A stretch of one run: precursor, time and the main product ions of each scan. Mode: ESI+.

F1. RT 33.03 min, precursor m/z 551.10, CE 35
[
[303.08] 100
]

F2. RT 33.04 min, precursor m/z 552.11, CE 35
[
[534.06] 6
[304.12] 100
[303.15] 71
]

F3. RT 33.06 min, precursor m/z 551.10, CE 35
[
[303.09] 100
]

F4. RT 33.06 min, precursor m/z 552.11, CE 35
[
[534.05] 5
[304.09] 100
[303.09] 64
]

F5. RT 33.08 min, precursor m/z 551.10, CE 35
[
[303.07] 100
]

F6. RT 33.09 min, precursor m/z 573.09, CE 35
[
[529.13] 100
[487.15] 16
[325.05] 21
[271.14] 7
]

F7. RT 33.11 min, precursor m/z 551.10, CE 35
[
[303.08] 100
]

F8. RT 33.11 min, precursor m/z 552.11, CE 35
[
[534.09] 7
[304.14] 100
[303.16] 66
]

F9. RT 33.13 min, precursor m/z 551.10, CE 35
[
[303.09] 100
]

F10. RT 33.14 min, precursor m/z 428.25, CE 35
[
[410.70] 19
[294.91] 100
[278.94] 34
[278.29] 5
[276.88] 14
[258.98] 52
[248.67] 10
[241.04] 13
[222.95] 5
[216.91] 9
[162.98] 25
[144.97] 11
[133.05] 6
[127.06] 4
]

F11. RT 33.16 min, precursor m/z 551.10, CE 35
[
[303.10] 100
]

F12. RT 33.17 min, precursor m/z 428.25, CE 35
[
[410.67] 19
[294.90] 100
[278.86] 42
[276.89] 17
[259.02] 52
[248.96] 7
[241.06] 13
[222.98] 5
[216.89] 8
[162.97] 24
[144.98] 9
[133.09] 6
[127.04] 4
]

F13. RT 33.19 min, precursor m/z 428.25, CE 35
[
[410.73] 21
[294.90] 100
[278.92] 41
[276.89] 17
[258.99] 50
[248.98] 6
[241.07] 9
[223.04] 4
[217.04] 8
[163.01] 23
[145.07] 8
[133.11] 5
[127.05] 4
]

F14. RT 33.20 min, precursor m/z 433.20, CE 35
[
[389.20] 8
[335.10] 100
[317.18] 5
[301.18] 55
[275.11] 59
[245.05] 14
[215.13] 4
]

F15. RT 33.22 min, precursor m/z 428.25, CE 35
[
[410.68] 20
[294.91] 100
[278.91] 37
[278.24] 4
[276.86] 16
[259.01] 50
[248.73] 9
[240.94] 11
[223.01] 5
[217.06] 7
[163.03] 23
[145.00] 10
[133.09] 6
]

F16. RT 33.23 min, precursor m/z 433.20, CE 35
[
[389.26] 8
[335.07] 100
[317.00] 6
[301.18] 55
[275.06] 53
[245.15] 16
[215.09] 5
]

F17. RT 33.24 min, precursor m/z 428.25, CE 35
[
[410.71] 16
[294.89] 100
[278.87] 37
[276.91] 17
[258.95] 55
[248.88] 8
[240.91] 12
[222.98] 4
[216.97] 9
[163.00] 23
[145.05] 9
[133.12] 5
]

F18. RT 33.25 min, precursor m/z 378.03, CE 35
[
[309.98] 100
]

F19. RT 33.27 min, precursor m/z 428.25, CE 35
[
[410.87] 15
[410.12] 6
[294.88] 100
[279.03] 32
[278.37] 8
[276.89] 17
[258.92] 51
[248.97] 6
[240.94] 12
[223.02] 4
[216.92] 7
[162.97] 23
[145.06] 9
[132.97] 5
]

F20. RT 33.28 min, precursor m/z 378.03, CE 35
[
[309.97] 100
]

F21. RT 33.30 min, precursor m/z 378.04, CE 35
[
[309.98] 100
]

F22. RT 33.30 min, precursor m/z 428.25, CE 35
[
[410.78] 24
[410.06] 12
[403.53] 7
[294.96] 100
[278.98] 33
[277.12] 16
[276.29] 7
[275.22] 6
[259.01] 47
[249.01] 9
[241.09] 11
[230.81] 4
[222.85] 6
[217.04] 11
[163.03] 24
[145.01] 6
[132.96] 8
]

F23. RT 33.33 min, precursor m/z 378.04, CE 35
[
[309.99] 100
]

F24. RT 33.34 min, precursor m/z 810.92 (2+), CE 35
[
[1222.61] 4
[1221.54] 8
[1165.53] 11
[1164.52] 18
[1065.44] 8
[994.46] 4
[793.26] 8
[788.51] 10
[787.87] 12
[737.45] 8
[736.58] 100
[727.71] 5
[722.66] 13
[681.07] 5
[680.06] 51
[666.09] 15
]

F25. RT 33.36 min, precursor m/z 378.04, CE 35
[
[309.99] 100
]

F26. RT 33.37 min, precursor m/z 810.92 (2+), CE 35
[
[1222.53] 7
[1221.52] 12
[1165.56] 14
[1164.51] 25
[1065.52] 11
[994.41] 6
[801.71] 6
[793.63] 11
[792.87] 6
[788.14] 29
[737.02] 72
[736.36] 100
[727.64] 7
[723.06] 9
[722.41] 14
[680.52] 35
[679.82] 52
[666.07] 22
]

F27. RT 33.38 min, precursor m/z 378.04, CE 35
[
[309.99] 100
]

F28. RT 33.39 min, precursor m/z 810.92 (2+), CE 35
[
[1222.61] 4
[1221.53] 8
[1165.54] 9
[1164.50] 18
[1065.52] 9
[994.46] 5
[793.25] 8
[788.47] 12
[787.83] 12
[737.46] 8
[736.58] 100
[723.08] 7
[722.43] 8
[680.96] 5
[680.05] 52
[666.09] 14
]

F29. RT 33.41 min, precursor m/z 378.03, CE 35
[
[309.98] 100
]

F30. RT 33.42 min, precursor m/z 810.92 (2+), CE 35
[
[1222.57] 4
[1221.55] 7
[1165.56] 9
[1164.48] 18
[1065.44] 7
[994.42] 4
[793.42] 6
[788.11] 19
[737.47] 7
[736.56] 100
[727.99] 5
[723.03] 7
[722.39] 9
[681.09] 4
[680.05] 54
[666.10] 14
]

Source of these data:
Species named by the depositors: Eucommia ulmoides
Instrument: LTQ-FT (Thermo Fisher Scientific)
Sample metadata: isolate: KDRI2022_SE33_EU0001; organism: Eucommia ulmoides; tissue: leaf
Data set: Eucommia ulmoides leaf metabolite analysis
